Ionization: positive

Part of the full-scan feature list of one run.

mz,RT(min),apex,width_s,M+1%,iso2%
335.142,11.80,1.4e1,6,-,-
158.002,11.81,2.9e1,12,-,-
478.263,11.81,2.4e1,4,-,-
494.300,11.82,1.4e1,5,-,-
130.970,11.83,1.8e1,5,-,-
497.304,11.84,2.7e1,3,26,-
182.974,11.85,2.2e1,3,-,-
130.010,11.86,1.4e1,11,-,-
143.960,11.86,3.0e1,2,-,-
366.362,11.86,1.2e1,6,-,-
130.015,11.88,1.6e1,4,-,-
111.524,11.89,3.0e1,23,-,-
140.999,11.89,2.0e1,14,-,-
415.204,11.90,2.2e1,4,-,-
679.369,11.90,1.8e1,5,-,-
366.351,11.90,1.6e1,9,-,-
434.212,11.91,2.0e1,10,-,-
115.975,11.91,1.6e1,5,-,-
336.248,11.93,4.2e1,9,-,-
489.225,11.94,7.6e1,12,-,-
113.020,11.94,1.8e1,26,-,-
184.983,11.95,3.0e1,8,-,-
261.214,11.95,2.9e1,11,-,-
529.223,11.95,2.3e1,6,-,-
337.259,11.95,1.4e1,3,-,-
145.947,11.95,1.3e1,4,-,-
243.877,11.96,1.2e1,3,-,-
433.213,11.97,7.4e1,10,-,-
115.969,11.98,2.6e1,5,-,-
572.399,11.98,1.6e1,4,-,-
484.356,12.02,3.0e1,6,-,-
440.336,12.02,2.9e1,4,-,-
112.519,12.02,2.3e1,8,-,-
130.973,12.02,1.9e1,9,-,-
142.994,12.02,1.5e1,9,-,-
381.317,12.02,1.4e1,4,-,-
156.990,12.02,1.3e1,3,-,-
445.287,12.03,3.5e1,5,29,-
401.263,12.04,6.4e1,6,-,-
357.243,12.04,6.4e1,9,-,-
158.961,12.04,4.1e1,4,-,-
110.022,12.04,3.6e1,46,-,-
396.311,12.04,2.5e1,4,-,-
291.247,12.04,2.0e1,8,-,-
113.021,12.05,2.2e1,7,-,-
401.268,12.07,6.5e1,6,-,-
433.210,12.07,3.5e1,7,-,-
141.961,12.08,3.1e1,9,-,-
366.303,12.08,3.0e1,2,-,-
115.970,12.08,2.9e1,15,-,-
113.966,12.09,3.1e1,6,-,-
184.983,12.11,3.4e1,12,-,-
158.005,12.13,2.8e1,23,-,-
371.249,12.13,1.2e1,5,-,-
262.132,12.14,2.9e1,4,-,-
518.284,12.15,5.5e1,8,-,-
456.266,12.15,3.0e1,7,-,-
262.135,12.16,3.4e1,5,-,-
111.525,12.17,3.9e1,9,-,-
595.225,12.18,1.5e1,4,-,-
619.241,12.19,1.4e1,6,-,-
241.878,12.19,1.2e1,4,-,-
579.252,12.21,6.5e1,6,-,-
480.283,12.21,4.6e1,5,-,-
433.205,12.24,3.4e1,3,-,-
165.985,12.24,1.2e1,6,-,-
158.963,12.24,5.2e1,31,-,-
158.006,12.24,2.0e1,8,-,-
154.966,12.25,1.2e1,4,-,-
139.990,12.26,5.0e1,5,-,-
145.959,12.26,1.7e1,5,-,-
100.015,12.29,1.3e1,4,-,-
415.205,12.30,2.6e1,4,-,-
115.968,12.31,2.4e1,12,-,-
139.991,12.33,4.4e1,3,-,-
128.950,12.33,1.2e1,5,-,-
243.882,12.34,2.1e1,4,-,-
113.019,12.36,2.3e1,16,-,-
336.240,12.36,1.2e1,6,-,-
110.023,12.38,3.3e1,38,-,-
223.985,12.38,1.4e1,4,-,-
113.966,12.40,3.7e1,3,-,-
112.521,12.44,2.4e1,18,-,-
140.997,12.46,2.7e1,8,-,-
115.970,12.46,2.2e1,11,-,-
101.079,12.46,1.3e1,9,-,-
480.278,12.47,7.5e1,7,-,-
143.960,12.47,3.7e1,4,-,-
100.513,12.49,4.4e1,64,-,-
243.877,12.49,1.7e1,10,-,-
128.957,12.51,1.2e1,4,-,-
340.335,12.52,2.7e1,5,-,-
184.986,12.53,4.3e1,4,-,-
158.000,12.53,2.0e1,5,-,-
113.021,12.53,1.9e1,6,-,-
301.129,12.54,2.1e1,3,-,-
113.969,12.57,3.4e1,47,-,-
145.951,12.57,1.4e1,6,-,-
130.968,12.57,1.1e1,8,-,-
149.026,12.57,5.4e1,8,-,-
140.996,12.59,2.3e1,5,-,-
158.003,12.61,2.4e1,10,-,-
115.968,12.62,2.5e1,9,-,-
182.967,12.62,2.6e1,4,-,-
340.346,12.64,2.6e1,6,-,-
141.958,12.66,3.8e1,6,-,-
101.075,12.67,1.7e1,7,-,-
117.963,12.67,1.4e1,3,-,-
158.963,12.68,3.4e1,4,-,-
115.971,12.68,2.4e1,4,-,-
100.016,12.68,1.6e1,13,-,-
433.215,12.68,1.1e1,3,-,-
241.881,12.68,1.8e1,4,-,-
223.982,12.69,1.8e1,8,-,-
113.021,12.71,2.3e1,4,-,-
143.962,12.72,4.5e1,19,-,-
112.521,12.72,2.6e1,11,-,-
142.987,12.72,1.3e1,8,-,-
130.971,12.72,1.3e1,3,-,-
423.278,12.73,1.3e1,5,-,-
111.525,12.73,3.5e1,9,-,-
115.969,12.75,3.0e1,40,-,-
117.964,12.76,1.6e1,10,-,-
113.019,12.77,2.2e1,21,-,-
137.969,12.77,1.3e1,4,-,-
340.342,12.78,3.8e1,9,-,-
588.328,12.78,2.7e1,6,-,-
145.953,12.79,1.9e1,5,-,-
184.981,12.79,4.5e1,6,-,-
142.994,12.79,1.5e1,6,-,-
158.966,12.80,3.2e1,5,-,-
128.956,12.80,1.9e1,4,-,-
165.991,12.82,1.5e1,6,-,-
138.977,12.82,1.3e1,4,-,-
154.969,12.85,2.0e1,5,-,-
141.985,12.86,2.6e1,6,-,-
143.964,12.87,4.5e1,6,-,-
182.965,12.87,3.1e1,2,-,-
335.246,12.87,2.6e1,7,-,-
101.077,12.88,1.5e1,4,-,-
473.242,12.89,2.6e1,5,-,-
117.960,12.89,1.3e1,5,-,-
112.521,12.90,2.8e1,26,-,-
223.982,12.90,2.1e1,9,-,-
128.955,12.90,1.7e1,3,-,-
302.959,12.90,1.3e1,3,-,-
340.345,12.90,3.9e1,5,-,-
140.998,12.90,3.0e1,9,-,-
158.962,12.91,3.4e1,7,-,-
565.162,12.91,2.9e1,7,-,-
489.228,12.91,2.2e1,2,-,-
110.020,12.92,2.5e1,10,-,-
474.230,12.92,1.7e1,6,-,-
532.232,12.93,2.5e1,6,-,-
491.244,12.94,5.6e1,10,-,-
473.233,12.95,3.9e1,5,-,-
101.073,12.95,1.4e1,15,-,-
531.231,12.96,7.3e1,6,-,-
334.299,12.97,2.9e1,4,-,-
546.281,12.97,2.8e1,3,-,-
659.319,13.00,3.5e1,3,-,-
228.227,13.00,1.8e1,3,-,-
667.082,13.00,1.6e1,3,-,-
100.015,13.00,1.6e1,11,-,-
154.975,13.00,1.4e1,4,-,-
711.411,13.01,6.1e1,7,-,-
890.470,13.01,4.3e1,4,-,-
143.965,13.01,3.8e1,4,-,-
660.310,13.01,1.3e1,6,-,-
873.444,13.01,6.5e1,12,53,-
549.379,13.01,5.4e1,11,-,-
896.424,13.01,4.5e1,8,-,-
465.692,13.01,2.5e1,10,-,-
588.322,13.02,2.7e1,5,-,-
335.240,13.02,2.2e1,5,-,-
113.966,13.03,2.0e1,6,-,-
891.487,13.03,2.0e1,4,-,-
223.985,13.05,2.3e1,3,-,-
464.188,13.05,1.3e1,5,-,-
110.022,13.06,2.8e1,8,-,-
165.984,13.06,1.6e1,3,-,-
125.976,13.06,1.2e1,5,-,-
101.011,13.06,1.1e1,12,-,-
340.337,13.08,3.3e1,3,-,-
897.429,13.09,1.6e1,3,-,-
926.341,13.09,1.4e1,4,-,-
243.879,13.10,2.4e1,7,-,-
117.961,13.10,1.3e1,3,-,-
128.953,13.10,1.1e1,4,-,-
874.452,13.11,2.1e1,4,-,-
892.450,13.11,1.2e1,5,-,-
895.415,13.12,5.6e1,4,-,-
532.369,13.12,3.1e1,6,-,-
466.192,13.12,2.5e1,4,48,-
137.971,13.12,1.2e1,5,-,-
890.476,13.12,3.1e1,5,-,-
243.883,13.12,2.4e1,4,-,-
182.966,13.13,3.3e1,6,-,-
279.190,13.13,2.5e1,4,-,-
154.968,13.13,1.5e1,3,-,-
